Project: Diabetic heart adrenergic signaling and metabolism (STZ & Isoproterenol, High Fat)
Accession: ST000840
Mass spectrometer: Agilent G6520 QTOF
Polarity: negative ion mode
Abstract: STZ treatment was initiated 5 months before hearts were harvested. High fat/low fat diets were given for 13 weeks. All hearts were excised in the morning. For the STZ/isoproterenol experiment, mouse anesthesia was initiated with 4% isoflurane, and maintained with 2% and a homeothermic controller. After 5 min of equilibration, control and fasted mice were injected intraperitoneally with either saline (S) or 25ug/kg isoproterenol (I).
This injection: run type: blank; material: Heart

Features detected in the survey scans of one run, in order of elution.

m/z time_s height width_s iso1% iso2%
168.980 172 3.2e3 6 - -
560.307 172 1.9e3 9 - -
735.437 172 1.7e3 31 - -
858.518 172 1.6e3 9 - -
705.495 172 1.6e3 16 - -
439.253 172 1.6e3 9 - -
582.219 173 3.0e3 11 35 61
121.028 173 1.5e3 7 - -
469.268 173 1.5e3 5 - -
681.449 173 1.4e3 17 - -
558.219 174 5.6e3 11 28 46
323.176 174 4.7e3 6 - -
367.203 174 3.9e3 7 - -
111.013 174 2.7e3 38 - -
327.219 174 2.4e3 13 - -
411.227 174 2.3e3 7 - -
528.286 175 4.0e3 12 39 -
303.219 175 3.8e3 11 20 -
505.312 175 3.6e3 8 - -
382.940 175 2.9e3 6 - -
491.301 175 2.5e3 6 - -
384.938 175 2.0e3 7 - -
259.053 175 2.0e3 5 - -
377.222 175 1.9e3 7 - -
455.251 175 1.4e3 9 - -
397.210 176 4.0e3 7 - -
506.310 176 2.3e3 12 - -
435.209 176 2.1e3 5 - -
245.052 176 1.4e3 6 - -
360.089 177 2.7e3 8 29 -
499.255 177 2.3e3 10 - -
522.244 177 1.9e3 11 - -
406.142 177 1.6e3 21 - -
485.259 177 1.5e3 7 - -
285.084 177 1.5e3 27 - -
474.245 178 5.4e3 13 35 -
808.501 178 4.8e3 22 51 48
441.236 178 1.9e3 7 - -
977.532 178 1.8e3 10 58 -
687.436 179 5.9e3 18 39 15
331.107 179 3.5e3 7 - -
856.532 179 2.8e3 39 - -
504.285 179 2.4e3 16 - -
707.469 179 2.3e3 20 52 -
953.532 179 1.9e3 10 51 -
772.521 179 1.5e3 14 - -
158.110 179 1.5e3 27 - -
509.202 179 1.4e3 7 - -
832.534 180 5.3e3 18 58 -
437.262 180 5.3e3 12 - -
507.326 180 2.4e3 12 - -
731.508 180 2.1e3 17 - -
280.033 180 1.5e3 9 - -
955.546 180 1.5e3 10 - -
552.204 180 1.5e3 14 - -
1186.115 180 1.4e3 6 - -
443.114 180 1.4e3 38 - -
151.051 181 2.0e3 14 - -
268.972 182 4.6e3 6 - -
301.098 182 3.5e3 7 27 -
196.028 182 2.6e3 17 - -
820.504 182 1.5e3 8 - -
510.217 183 3.8e3 14 28 41
431.096 183 1.8e3 20 - -
141.009 183 1.7e3 24 - -
290.048 184 2.7e3 13 - -
446.312 184 1.4e3 8 - -
303.190 185 3.0e3 5 - -
183.003 185 2.5e3 12 - -
251.122 185 2.2e3 7 - -
506.305 185 1.8e3 16 - -
247.037 185 1.6e3 11 - -
807.964 185 1.5e3 218 - -
804.495 185 1.4e3 8 - -
713.450 186 2.0e3 42 - -
309.088 186 1.4e3 15 - -
780.500 186 1.4e3 26 75 72
491.266 187 4.0e3 10 37 -
538.246 188 4.7e3 14 31 -
438.279 188 3.3e3 9 - -
435.236 188 1.4e3 26 - -
558.310 189 3.6e3 29 - -
390.251 189 2.8e3 8 - -
806.506 189 2.4e3 13 - -
474.342 189 2.1e3 12 39 -
237.105 189 1.4e3 10 - -
762.491 189 1.4e3 13 62 -
410.149 190 2.8e3 7 - -
218.023 190 2.2e3 22 - -
410.220 190 2.1e3 12 - -
307.146 190 1.8e3 8 - -
391.264 190 1.4e3 10 - -
283.018 191 3.0e3 24 - -
738.478 191 1.9e3 18 - -
508.319 191 1.4e3 15 - -
450.265 191 1.4e3 7 - -
151.053 191 1.3e3 6 - -
388.236 192 5.5e3 8 29 -
1150.019 192 3.4e3 7 34 -
858.540 192 2.7e3 28 49 -
291.027 193 2.2e3 6 - -
406.128 194 2.8e3 6 - -
315.120 194 1.6e3 8 - -
739.479 194 1.4e3 9 49 -
834.515 195 2.9e3 43 48 -
833.514 195 1.8e3 17 - -
362.222 196 4.5e3 8 32 -
368.095 196 4.5e3 16 - -
269.235 196 4.0e3 8 - -
425.184 196 2.5e3 7 - -
711.436 196 2.3e3 44 - -
151.057 196 1.8e3 5 - -
857.535 196 1.5e3 42 - -
351.097 197 3.2e3 7 - -
307.015 197 2.0e3 8 - -
165.051 197 2.0e3 8 - -
279.113 197 1.5e3 13 - -
764.492 197 1.4e3 9 - -
341.146 198 3.5e3 8 23 -
147.073 198 1.9e3 8 - -
466.310 198 1.8e3 15 - -
256.048 198 1.6e3 42 - -
495.267 199 1.8e3 16 - -
234.971 199 1.7e3 5 - -
423.173 200 3.6e3 5 - -
495.263 200 2.1e3 12 50 -
394.316 200 1.9e3 10 - -
149.051 200 1.8e3 10 - -
318.994 200 1.6e3 32 - -
445.346 201 2.9e3 11 - -
176.942 201 2.0e3 7 - -
168.981 201 1.9e3 9 - -
224.076 201 1.3e3 22 - -
357.265 202 5.7e3 9 30 -
435.344 202 3.7e3 4 - -
381.320 202 3.1e3 14 - -
392.299 202 1.7e3 9 - -
1133.989 202 1.5e3 8 - -
148.046 202 1.5e3 8 - -
178.939 202 1.4e3 6 - -
359.281 203 5.5e3 9 28 -
395.323 203 2.5e3 7 - -
449.350 203 2.0e3 6 - -
451.357 203 1.9e3 11 - -
714.476 203 1.8e3 17 48 -
248.963 203 1.7e3 6 - -
566.326 203 1.5e3 44 - -
382.323 203 1.5e3 12 - -
264.878 204 4.1e3 7 - -
431.333 204 2.9e3 18 34 -
248.970 204 1.7e3 11 - -
266.877 205 5.8e3 6 - -
363.196 205 3.8e3 6 - -
121.059 205 3.3e3 8 - -
283.098 205 2.4e3 5 - -
1121.985 205 1.7e3 14 - -
393.314 205 1.5e3 8 - -
507.277 206 4.3e3 10 - -
427.361 206 4.1e3 13 27 -
387.308 206 1.9e3 11 - -
170.071 206 1.8e3 53 - -
499.340 206 1.7e3 10 45 -
757.278 206 1.4e3 6 - -
433.347 207 4.7e3 13 37 77
441.110 207 3.0e3 11 - -
419.334 207 2.9e3 16 36 -
365.203 207 2.1e3 8 - -
509.287 207 1.8e3 12 39 -
1158.664 207 1.4e3 9 80 -
485.064 207 1.4e3 12 - -
310.825 208 5.3e3 7 - -
413.350 208 4.9e3 11 - -
407.335 208 4.2e3 15 - -
308.827 208 3.1e3 7 - -
137.052 208 3.0e3 7 - -
312.823 208 2.6e3 7 - -
447.340 208 2.5e3 13 - -
389.324 208 2.3e3 7 - -
759.291 208 1.6e3 8 41 -
285.089 208 1.5e3 7 - -
335.280 209 3.6e3 12 31 -
271.100 209 1.7e3 31 - -
211.015 210 3.6e3 7 - -
312.283 210 3.2e3 12 - -
487.295 210 2.4e3 13 - -
477.347 210 1.9e3 18 - -
485.299 210 1.9e3 10 - -
1160.682 210 1.7e3 11 73 -
508.304 210 1.6e3 9 - -
211.993 211 4.1e3 8 - -
399.333 211 2.2e3 6 - -
443.101 211 1.8e3 10 - -
211.065 211 1.8e3 11 - -
315.222 211 1.7e3 8 - -
377.320 211 1.7e3 9 - -
426.374 211 1.4e3 7 - -
229.008 212 4.7e3 12 - -
212.079 212 2.4e3 41 - -
599.210 212 1.8e3 49 51 -
356.104 212 1.7e3 6 - -
